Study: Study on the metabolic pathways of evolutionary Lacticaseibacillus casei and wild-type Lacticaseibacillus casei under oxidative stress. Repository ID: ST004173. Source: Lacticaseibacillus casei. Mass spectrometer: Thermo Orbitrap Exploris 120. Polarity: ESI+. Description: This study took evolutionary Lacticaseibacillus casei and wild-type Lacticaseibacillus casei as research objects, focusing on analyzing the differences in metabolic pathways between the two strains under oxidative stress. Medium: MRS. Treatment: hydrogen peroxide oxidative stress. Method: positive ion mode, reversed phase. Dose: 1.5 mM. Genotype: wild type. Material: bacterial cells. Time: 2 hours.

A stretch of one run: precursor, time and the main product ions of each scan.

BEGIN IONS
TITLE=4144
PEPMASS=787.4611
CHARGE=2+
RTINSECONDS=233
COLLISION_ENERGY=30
151.097 10
153.056 9
155.071 26
157.086 10
163.076 6
175.097 20
177.112 100
178.116 15
181.086 10
195.123 13
199.096 10
219.121 6
221.139 9
233.513 5
239.149 12
283.176 13
287.150 10
303.294 5
327.201 9
331.177 11
419.227 5
463.256 6
714.561 5
END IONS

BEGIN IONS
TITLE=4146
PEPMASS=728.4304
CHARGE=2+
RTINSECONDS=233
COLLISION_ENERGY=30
151.097 12
153.055 11
155.070 38
155.178 4
157.086 7
173.081 4
175.097 19
177.112 100
181.086 7
195.123 15
199.097 13
201.113 4
221.138 7
222.866 3
225.110 4
226.937 10
238.737 4
239.149 22
243.123 11
244.148 4
283.175 13
287.149 12
327.202 6
331.176 8
371.228 4
375.202 6
419.227 5
441.743 4
507.279 4
887.744 4
END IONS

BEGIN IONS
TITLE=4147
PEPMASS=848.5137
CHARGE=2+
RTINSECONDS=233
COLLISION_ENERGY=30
151.097 5
153.055 4
155.070 23
157.086 11
159.101 3
161.117 3
175.097 21
177.112 100
178.116 4
181.086 6
195.123 8
199.097 10
201.112 4
219.123 5
221.139 19
225.112 4
239.148 15
243.123 9
245.138 3
265.165 5
269.138 3
283.175 16
287.148 8
309.190 4
327.201 19
331.175 7
371.227 12
375.202 7
415.253 9
419.227 6
459.282 6
463.254 5
503.303 6
507.280 5
547.334 4
595.332 3
END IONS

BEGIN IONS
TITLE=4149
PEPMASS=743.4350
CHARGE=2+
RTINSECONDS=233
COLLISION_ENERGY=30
151.097 8
153.055 8
155.070 28
157.086 13
168.866 3
175.096 25
177.112 100
178.115 4
179.071 4
181.086 7
195.123 21
199.097 14
201.111 3
217.106 3
219.122 8
221.139 13
225.111 4
226.932 3
239.149 26
243.123 13
265.165 5
269.137 6
283.175 17
287.150 11
327.199 16
331.176 8
359.628 4
371.227 13
375.203 8
415.255 8
419.227 6
463.257 4
503.305 5
745.419 46
1231.899 4
1446.641 3
END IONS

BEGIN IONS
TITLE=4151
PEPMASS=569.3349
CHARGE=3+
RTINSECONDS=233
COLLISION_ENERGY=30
151.097 9
155.070 20
155.099 10
157.086 9
175.097 16
177.112 100
178.115 11
181.085 6
195.123 9
199.096 12
221.137 14
226.935 11
239.149 11
243.122 7
283.176 12
287.147 5
301.285 4
1110.232 5
END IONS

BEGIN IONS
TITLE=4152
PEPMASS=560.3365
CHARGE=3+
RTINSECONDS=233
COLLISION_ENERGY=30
151.097 9
153.054 5
155.071 17
155.099 6
157.086 4
175.098 18
177.112 100
178.116 5
181.086 5
195.123 14
199.097 6
219.121 4
221.138 11
226.935 9
239.149 16
243.121 7
255.747 4
283.175 13
327.201 12
371.227 5
415.255 6
419.230 5
463.260 4
481.260 4
569.318 4
1061.540 5
1196.044 4
1471.599 4
END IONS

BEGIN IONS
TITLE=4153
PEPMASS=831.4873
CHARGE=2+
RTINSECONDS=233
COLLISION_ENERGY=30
155.071 23
157.085 8
161.826 4
163.075 5
175.097 17
177.112 100
181.086 9
195.122 7
199.096 12
221.139 12
225.113 7
226.935 13
239.149 13
243.123 7
269.140 7
287.149 5
327.200 5
331.177 8
371.228 8
395.458 4
419.230 8
463.252 7
551.312 5
724.986 5
1465.733 4
1641.333 5
END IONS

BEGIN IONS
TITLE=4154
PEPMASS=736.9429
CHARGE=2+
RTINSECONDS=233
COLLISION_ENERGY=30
151.097 11
155.070 41
157.086 13
175.096 20
177.112 100
178.115 9
181.086 6
195.123 26
199.096 15
201.112 7
217.133 6
219.123 6
221.138 13
239.149 20
243.123 16
245.130 8
246.133 4
268.942 4
283.175 27
287.149 12
327.201 18
331.175 8
371.227 12
375.200 8
415.252 9
419.225 6
459.275 6
463.255 5
477.269 4
672.346 4
1312.591 4
END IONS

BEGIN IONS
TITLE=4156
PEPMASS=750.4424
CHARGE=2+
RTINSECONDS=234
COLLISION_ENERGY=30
151.074 6
151.097 17
153.055 14
153.602 4
155.070 50
157.086 13
171.183 4
175.096 29
177.112 100
178.115 5
181.087 11
195.122 25
199.097 20
219.122 5
221.139 10
226.936 11
239.149 17
243.123 13
283.176 12
287.149 16
327.201 8
331.174 8
375.199 10
419.227 11
463.251 5
466.171 5
END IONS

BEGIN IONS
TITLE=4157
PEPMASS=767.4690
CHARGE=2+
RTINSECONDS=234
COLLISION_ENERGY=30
151.097 12
153.055 8
155.070 28
157.086 9
175.097 23
177.112 100
178.116 8
181.085 9
195.122 19
199.097 12
201.112 5
219.123 7
221.138 14
225.113 5
226.938 5
239.149 20
243.123 13
263.143 3
265.165 7
269.138 2
283.176 20
287.150 10
309.193 3
313.168 4
327.202 15
331.175 12
371.228 10
375.201 8
415.254 9
419.225 6
459.279 5
463.255 4
503.304 4
507.282 3
547.335 3
1397.910 3
END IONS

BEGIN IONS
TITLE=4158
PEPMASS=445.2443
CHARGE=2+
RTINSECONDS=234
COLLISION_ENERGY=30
102.068 3
120.081 4
127.086 6
133.086 11
136.076 100
137.079 6
155.081 22
177.113 3
183.149 5
217.133 27
218.137 3
229.155 88
230.157 8
235.144 56
236.147 5
245.128 30
246.132 4
252.134 4
254.149 4
263.139 12
270.146 3
286.176 25
287.179 3
302.151 4
337.225 6
342.181 4
371.209 6
383.229 41
384.231 5
399.202 30
400.206 7
417.213 3
496.253 4
530.297 4
562.267 3
661.333 4
END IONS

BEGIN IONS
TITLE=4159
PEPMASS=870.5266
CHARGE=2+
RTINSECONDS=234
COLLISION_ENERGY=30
151.097 4
155.070 19
157.086 10
173.081 3
175.096 20
177.092 3
177.112 100
178.115 6
181.086 7
195.122 12
199.097 9
201.112 3
219.123 5
221.138 17
225.113 4
239.149 12
243.122 8
265.165 7
269.140 3
283.175 13
287.149 8
309.191 5
327.203 16
331.176 5
371.226 12
375.203 8
415.254 9
419.228 4
459.282 6
463.253 5
503.304 6
507.283 5
551.310 3
595.334 3
903.623 2
1529.047 3
END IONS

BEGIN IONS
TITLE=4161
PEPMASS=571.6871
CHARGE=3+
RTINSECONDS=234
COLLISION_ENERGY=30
151.097 8
155.071 17
155.100 4
157.086 6
175.096 17
177.112 100
178.116 10
181.087 4
183.813 4
195.122 21
197.129 4
199.096 6
221.139 18
226.927 7
239.150 20
243.121 5
264.695 3
265.164 7
283.174 21
287.148 6
327.200 16
331.174 6
371.227 12
375.205 4
415.254 13
459.278 8
463.253 4
473.274 8
503.305 8
713.759 4
1023.183 4
END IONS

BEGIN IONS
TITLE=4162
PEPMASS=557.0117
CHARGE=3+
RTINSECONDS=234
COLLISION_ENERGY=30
151.096 9
155.071 19
157.086 10
175.096 20
177.112 100
178.117 8
181.085 7
195.122 16
199.095 9
221.138 15
226.942 7
239.149 23
243.124 8
265.166 8
283.174 13
287.150 7
288.735 5
290.510 5
309.193 5
327.202 11
331.173 7
353.220 6
371.228 15
415.255 10
437.250 6
459.280 9
503.307 8
767.667 6
1542.851 6
END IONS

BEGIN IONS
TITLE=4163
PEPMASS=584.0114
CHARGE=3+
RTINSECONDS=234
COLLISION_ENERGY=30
151.097 15
153.055 7
155.070 26
157.086 13
166.088 8
175.097 19
177.112 100
178.116 8
181.086 8
195.123 19
199.096 11
221.137 10
239.149 15
243.123 9
266.732 5
283.175 12
287.149 9
327.200 9
371.226 7
463.253 7
END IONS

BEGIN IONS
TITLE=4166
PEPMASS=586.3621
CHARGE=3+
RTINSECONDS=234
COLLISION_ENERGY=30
151.097 6
153.054 4
155.070 16
157.086 8
168.107 4
175.097 26
177.112 100
178.115 10
181.086 6
195.122 17
199.097 11
219.124 5
220.965 4
221.139 18
226.927 8
232.474 5
239.148 20
243.122 7
265.165 7
283.174 18
287.148 5
327.201 16
331.176 5
353.220 6
371.226 10
415.256 7
419.228 6
459.284 9
503.310 9
683.520 5
END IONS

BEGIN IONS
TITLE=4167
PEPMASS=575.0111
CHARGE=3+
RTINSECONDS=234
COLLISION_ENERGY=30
151.096 7
152.254 6
153.055 6
155.070 26
155.100 8
157.084 7
165.462 5
166.164 5
175.096 20
177.112 100
187.558 5
195.122 15
199.096 14
208.493 5
215.139 6
219.122 6
221.138 15
226.925 9
239.148 19
243.123 9
283.175 15
287.149 10
302.152 6
327.201 11
371.226 14
372.231 6
459.120 5
459.279 7
525.280 6
724.587 6
END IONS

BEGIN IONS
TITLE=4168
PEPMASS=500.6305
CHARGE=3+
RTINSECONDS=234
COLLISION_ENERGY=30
151.097 11
153.055 10
155.070 28
155.098 7
157.086 9
171.740 5
175.096 17
177.112 100
178.116 6
181.086 7
195.123 20
199.097 6
200.878 5
201.111 5
221.138 9
226.928 12
239.149 13
243.123 14
272.229 5
279.599 5
283.175 11
327.202 9
415.255 6
END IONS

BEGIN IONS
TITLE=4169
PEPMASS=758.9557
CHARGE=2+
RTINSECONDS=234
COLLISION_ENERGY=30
151.073 4
151.097 11
153.054 8
155.070 32
157.086 11
169.114 4
175.097 26
177.112 100
181.086 5
195.124 18
199.096 12
201.115 4
217.133 6
219.124 8
221.139 13
226.933 4
227.104 13
239.149 30
243.123 11
255.430 4
283.176 32
287.149 8
313.168 4
327.202 23
331.175 7
344.182 45
345.187 4
371.228 13
375.202 5
415.258 5
419.225 7
459.279 5
463.249 6
503.308 4
676.468 4
1081.917 4
END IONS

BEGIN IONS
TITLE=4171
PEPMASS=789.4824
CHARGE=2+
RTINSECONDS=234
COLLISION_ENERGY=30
151.077 3
151.097 8
153.055 7
155.070 27
157.086 11
175.096 22
177.092 3
177.112 100
178.117 4
181.086 6
195.123 15
199.097 15
201.111 6
219.123 7
221.137 14
225.112 5
226.944 5
229.154 4
239.149 24
243.122 13
265.164 7
269.140 4
283.177 17
287.148 9
309.189 3
327.201 16
331.175 8
371.225 11
375.199 9
383.230 11
415.255 7
419.228 6
459.278 6
463.253 5
503.304 3
507.283 5
END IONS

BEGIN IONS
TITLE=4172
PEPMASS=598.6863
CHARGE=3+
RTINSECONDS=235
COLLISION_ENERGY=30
151.097 5
155.070 21
155.100 5
157.086 9
175.097 13
177.112 100
178.115 7
181.086 6
195.122 10
199.097 6
201.617 3
207.917 3
221.138 15
239.149 10
239.763 3
243.125 5
283.175 10
287.150 7
327.201 8
331.176 4
475.734 3
777.643 4
1393.622 4
END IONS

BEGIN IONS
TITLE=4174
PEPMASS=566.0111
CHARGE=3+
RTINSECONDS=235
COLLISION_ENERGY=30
151.097 8
153.055 6
155.070 19
157.086 12
175.096 22
177.112 100
178.115 6
195.123 14
199.096 6
219.122 5
221.139 14
239.149 20
243.124 5
265.165 6
269.142 3
283.176 19
287.147 4
327.201 15
331.174 6
369.948 4
371.226 9
375.200 4
415.254 7
459.282 6
503.309 7
507.283 4
799.627 3
958.590 3
974.092 4
1155.533 4
END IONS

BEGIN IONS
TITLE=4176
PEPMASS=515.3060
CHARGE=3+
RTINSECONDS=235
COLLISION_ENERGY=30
151.096 13
155.070 25
155.585 7
157.086 12
169.088 5
171.019 5
173.080 8
175.097 11
177.112 100
178.115 10
195.122 15
199.095 7
201.110 6
219.123 6
221.139 12
226.940 11
239.149 22
243.122 7
283.173 14
287.153 8
287.812 6
END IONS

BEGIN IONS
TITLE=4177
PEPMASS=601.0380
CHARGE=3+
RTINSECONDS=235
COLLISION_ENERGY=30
153.055 4
155.070 11
155.099 4
157.086 10
175.096 15
177.112 100
178.115 8
179.099 3
195.123 17
199.096 9
199.124 5
201.113 5
219.123 5
221.139 24
223.153 4
225.112 5
226.930 8
239.149 17
243.122 7
265.164 8
269.137 4
283.176 19
287.149 5
309.189 4
327.202 14
331.174 5
360.191 6
371.229 10
375.195 3
415.255 10
419.224 5
459.281 7
463.253 4
481.262 3
503.306 9
547.333 7
END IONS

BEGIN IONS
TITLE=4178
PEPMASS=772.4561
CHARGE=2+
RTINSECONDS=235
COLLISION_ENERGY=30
151.096 5
153.055 6
155.070 37
157.086 7
175.097 25
177.092 4
177.112 100
178.116 5
181.086 7
192.389 5
195.123 14
199.096 13
221.139 9
225.111 6
226.921 6
226.945 6
239.150 14
243.121 8
269.139 4
283.175 11
287.147 6
327.202 7
331.174 8
337.874 4
375.201 5
419.226 7
463.261 6
END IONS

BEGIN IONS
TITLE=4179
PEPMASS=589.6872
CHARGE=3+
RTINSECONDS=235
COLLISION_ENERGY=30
151.097 12
153.055 7
155.071 24
157.087 10
161.081 4
173.081 4
175.097 19
177.112 100
178.115 10
181.086 6
195.123 16
199.096 13
219.123 5
221.138 14
229.153 4
239.149 22
243.123 7
283.175 13
287.150 6
305.156 4
327.201 12
331.177 5
371.227 8
437.235 5
459.276 6
525.287 6
688.126 4
750.928 4
END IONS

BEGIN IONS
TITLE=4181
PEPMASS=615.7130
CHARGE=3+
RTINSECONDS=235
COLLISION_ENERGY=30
151.097 6
153.055 4
155.070 16
155.099 4
157.085 7
158.581 3
175.096 17
177.112 100
178.116 7
181.086 4
195.123 18
199.096 6
199.125 3
219.123 4
221.138 16
225.111 4
226.933 7
239.148 22
243.123 3
265.166 6
269.135 3
283.175 22
287.148 8
327.200 19
331.175 5
359.560 3
371.230 10
415.253 9
419.225 7
437.240 3
459.282 7
503.305 7
507.278 4
547.331 5
551.308 5
591.360 3
END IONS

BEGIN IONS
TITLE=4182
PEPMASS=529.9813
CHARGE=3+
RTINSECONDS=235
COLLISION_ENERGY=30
151.097 6
153.054 4
155.070 10
155.084 19
155.098 4
157.086 5
175.096 9
177.112 36
178.115 4
181.086 5
195.123 7
199.097 7
217.133 3
219.123 2
221.138 5
226.932 7
229.126 3
229.155 100
239.149 8
243.124 6
245.130 4
261.132 2
274.156 4
283.176 5
284.138 2
287.148 4
302.150 7
327.202 5
371.225 2
376.224 5
399.204 3
426.403 2
END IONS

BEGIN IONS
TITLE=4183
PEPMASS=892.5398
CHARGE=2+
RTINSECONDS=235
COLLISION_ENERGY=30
151.097 4
155.070 17
157.086 7
163.076 4
175.097 21
177.112 100
178.116 4
181.086 7
195.123 8
199.096 7
201.112 4
219.121 7
221.138 15
225.113 5
229.155 14
230.158 9
239.149 12
243.123 5
265.164 5
283.176 14
286.177 4
327.202 13
331.175 4
371.226 10
375.202 6
383.229 17
384.232 25
385.236 16
386.236 4
415.252 7
419.230 5
459.280 5
463.253 4
503.305 4
629.361 4
630.355 4
END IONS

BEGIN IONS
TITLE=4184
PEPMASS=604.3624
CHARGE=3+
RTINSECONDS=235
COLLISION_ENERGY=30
151.097 5
155.070 15
155.100 5
157.085 6
175.097 16
177.112 100
178.116 6
181.087 4
195.123 12
199.096 5
217.133 3
221.138 12
229.155 7
239.150 17
243.124 6
245.130 7
263.139 5
283.175 9
286.604 3
287.150 4
299.411 3
324.762 3
325.154 4
327.202 9
331.173 3
371.228 5
375.204 3
463.252 4
787.429 5
1178.975 3
END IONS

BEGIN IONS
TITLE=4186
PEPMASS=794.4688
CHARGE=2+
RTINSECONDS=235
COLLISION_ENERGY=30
151.097 10
153.054 10
155.070 33
157.085 8
163.073 4
173.081 3
175.097 21
177.112 100
178.117 4
180.837 3
181.086 9
191.128 4
195.123 12
199.097 6
219.124 8
221.138 6
226.933 12
239.149 9
243.122 12
269.138 5
283.175 10
287.149 7
327.202 7
331.176 6
375.204 7
402.602 3
419.232 6
608.355 3
635.801 4
1079.347 4
1442.631 5
END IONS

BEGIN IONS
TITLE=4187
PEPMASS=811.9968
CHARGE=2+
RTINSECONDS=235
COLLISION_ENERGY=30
151.097 9
153.054 5
155.070 20
157.086 8
159.101 4
163.073 3
173.081 3
175.097 22
177.112 100
178.115 8
181.086 7
195.122 14
199.097 12
201.113 4
219.123 5
221.139 15
222.141 3
225.111 3
226.932 6
239.149 17
243.123 13
244.128 3
265.164 3
283.175 18
287.151 11
327.202 13
331.175 7
371.228 11
375.204 7
415.256 10
459.281 6
463.254 4
503.303 4
507.277 4
552.534 12
613.760 3
END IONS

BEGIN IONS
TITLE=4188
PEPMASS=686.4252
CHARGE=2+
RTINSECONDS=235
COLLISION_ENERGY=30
147.102 9
151.074 4
151.097 14
153.055 8
155.070 37
157.086 11
175.097 24
177.112 100
178.116 5
195.122 26
197.129 6
199.096 17
201.112 7
217.107 4
219.123 6
221.138 11
226.926 8
239.149 28
243.122 17
253.161 4
265.163 4
269.138 4
283.175 26
284.179 4
287.147 18
297.183 4
312.190 4
327.201 14
331.176 11
337.859 3
371.227 12
375.202 9
415.249 8
419.233 5
473.998 3
761.505 3
END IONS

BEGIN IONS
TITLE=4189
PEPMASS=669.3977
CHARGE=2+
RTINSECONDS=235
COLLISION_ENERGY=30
139.076 10
144.079 4
147.101 7
151.097 15
153.055 10
155.070 45
156.074 4
157.086 10
169.231 4
175.096 18
177.112 100
178.116 7
181.086 11
195.123 26
199.096 17
201.111 6
213.112 6
221.138 12
225.110 4
239.150 19
243.124 11
283.177 18
287.148 11
327.202 13
331.176 8
375.203 5
447.057 4
613.341 4
657.066 5
END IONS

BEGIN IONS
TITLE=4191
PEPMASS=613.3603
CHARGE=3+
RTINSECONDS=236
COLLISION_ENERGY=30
151.097 9
153.055 5
155.070 19
155.100 8
157.087 8
175.096 16
177.112 100
178.116 10
195.122 8
199.095 5
199.144 6
221.138 13
226.928 8
239.148 13
265.165 6
280.194 4
283.176 9
287.150 6
327.203 6
371.228 7
584.312 6
731.329 4
1202.091 5
1302.867 5
END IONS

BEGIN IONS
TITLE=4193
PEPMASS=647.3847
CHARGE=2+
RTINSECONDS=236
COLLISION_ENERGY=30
137.060 42
147.101 8
151.097 17
153.055 12
155.070 51
157.086 14
175.096 14
177.112 100
178.116 9
181.086 9
195.123 21
199.097 27
221.139 12
226.916 7
226.941 12
229.154 8
239.149 21
243.123 22
283.175 14
287.150 13
326.206 9
327.203 9
331.175 8
349.183 10
393.209 10
437.234 14
481.259 25
525.288 36
526.289 10
569.316 32
570.323 11
613.341 22
614.343 8
657.370 17
701.392 8
745.424 9
END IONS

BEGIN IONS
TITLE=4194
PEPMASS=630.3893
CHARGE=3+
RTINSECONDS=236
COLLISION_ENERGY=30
151.097 6
153.055 4
155.070 18
157.086 12
175.096 17
177.112 100
178.115 10
181.086 5
195.123 11
199.096 9
219.124 4
221.139 22
229.155 8
239.150 15
243.124 6
261.133 4
265.165 8
283.176 16
287.149 6
305.157 4
309.191 3
327.201 17
349.183 4
371.228 14
375.204 4
393.210 5
415.254 9
419.227 5
437.233 6
459.280 9
481.263 6
503.306 7
507.280 3
1023.555 6
1067.587 5
1111.606 7
END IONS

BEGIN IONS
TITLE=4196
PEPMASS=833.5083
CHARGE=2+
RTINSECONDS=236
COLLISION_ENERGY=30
151.097 8
153.054 5
155.070 24
157.086 10
164.792 2
175.097 23
177.112 100
181.086 6
195.122 12
199.096 9
201.112 3
217.108 3
219.121 5
221.138 18
225.113 3
226.937 6
239.149 18
243.123 10
265.167 5
269.138 3
283.175 18
287.149 8
313.163 4
327.202 13
331.174 6
371.228 13
375.202 7
415.254 9
419.229 6
459.280 5
473.276 10
503.306 4
507.280 4
547.330 4
569.316 3
1212.728 2
END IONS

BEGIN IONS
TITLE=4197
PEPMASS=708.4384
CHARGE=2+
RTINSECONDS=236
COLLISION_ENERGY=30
147.101 4
151.097 12
153.055 8
155.070 34
157.086 8
167.082 5
171.077 4
173.080 3
175.097 24
177.112 100
178.115 5
181.086 7
195.076 7
195.123 21
199.096 17
201.112 4
219.123 3
221.138 12
226.944 4
229.155 55
239.149 24
240.150 3
243.123 13
253.164 5
265.166 4
283.175 19
287.149 8
327.202 12
331.175 7
371.227 10
375.200 8
415.252 10
419.226 6
441.793 3
459.273 5
664.201 4
END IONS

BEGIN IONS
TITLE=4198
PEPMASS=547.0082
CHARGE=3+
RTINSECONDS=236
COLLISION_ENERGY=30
151.096 11
153.054 5
155.070 20
155.098 5
157.086 6
166.092 3
175.096 18
177.112 100
178.116 5
181.086 5
195.123 23
199.097 10
201.111 3
215.139 6
219.122 4
221.138 15
222.143 3
226.118 3
226.941 4
229.127 3
229.154 16
239.149 18
243.123 6
263.138 3
265.163 4
283.175 18
287.150 5
309.191 3
327.201 14
371.229 11
375.204 3
415.255 10
419.230 4
459.284 6
503.303 5
1581.877 3
END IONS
